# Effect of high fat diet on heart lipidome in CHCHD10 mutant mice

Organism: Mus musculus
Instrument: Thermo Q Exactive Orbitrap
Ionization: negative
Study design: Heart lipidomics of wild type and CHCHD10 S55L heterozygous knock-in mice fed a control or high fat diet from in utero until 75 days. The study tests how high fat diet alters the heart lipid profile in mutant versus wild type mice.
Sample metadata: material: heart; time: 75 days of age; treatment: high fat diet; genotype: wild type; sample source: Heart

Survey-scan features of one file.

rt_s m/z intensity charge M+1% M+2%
1155 1265.9825 4.1e5 - - -
1155 712.5271 4.0e5 1 38 -
1155 961.6265 3.1e5 1 77 -
1155 210.3832 1.1e5 - - -
1155 327.2328 8.4e4 - - -
1156 859.5197 4.1e5 - - -
1156 961.4783 3.9e5 1 54 -
1156 773.9915 3.8e5 1 60 -
1156 872.5202 2.6e5 - - -
1156 1315.0683 2.2e5 - - -
1156 822.5656 1.8e5 - - -
1156 209.6764 6.6e4 - - -
1157 818.5313 4.2e5 - - -
1157 789.5617 2.7e5 - - -
1157 634.8800 1.8e5 - - -
1157 297.1525 1.8e5 - - -
1157 473.2825 1.8e5 - - -
1157 874.4724 1.7e5 - - -
1157 1133.7057 1.6e5 - - -
1158 910.5225 1.9e5 - - -
1159 676.5128 1.8e5 - - -
1159 1339.0760 1.7e5 - - -
1159 723.5140 1.2e5 - - -
1160 1581.1629 1.6e5 - - -
1160 312.1718 9.2e4 - - -
1162 899.6121 6.1e5 1 61 -
1162 872.5938 5.3e5 1 66 46
1162 598.4979 4.2e5 - - -
1162 215.0100 2.2e5 - - -
1162 562.5204 1.8e5 - - -
1162 966.5841 1.1e5 - - -
1162 220.6585 1.0e5 - - -
1163 822.6024 3.8e5 1 68 -
1164 976.6430 1.5e5 - - -
1164 249.9778 1.2e5 - - -
1165 1536.0988 2.8e5 1 99 45
1165 1265.8102 2.6e5 1 74 -
1165 1356.0832 1.2e5 - - -
1165 892.4816 1.0e5 - - -
1165 481.3317 1.0e5 - - -
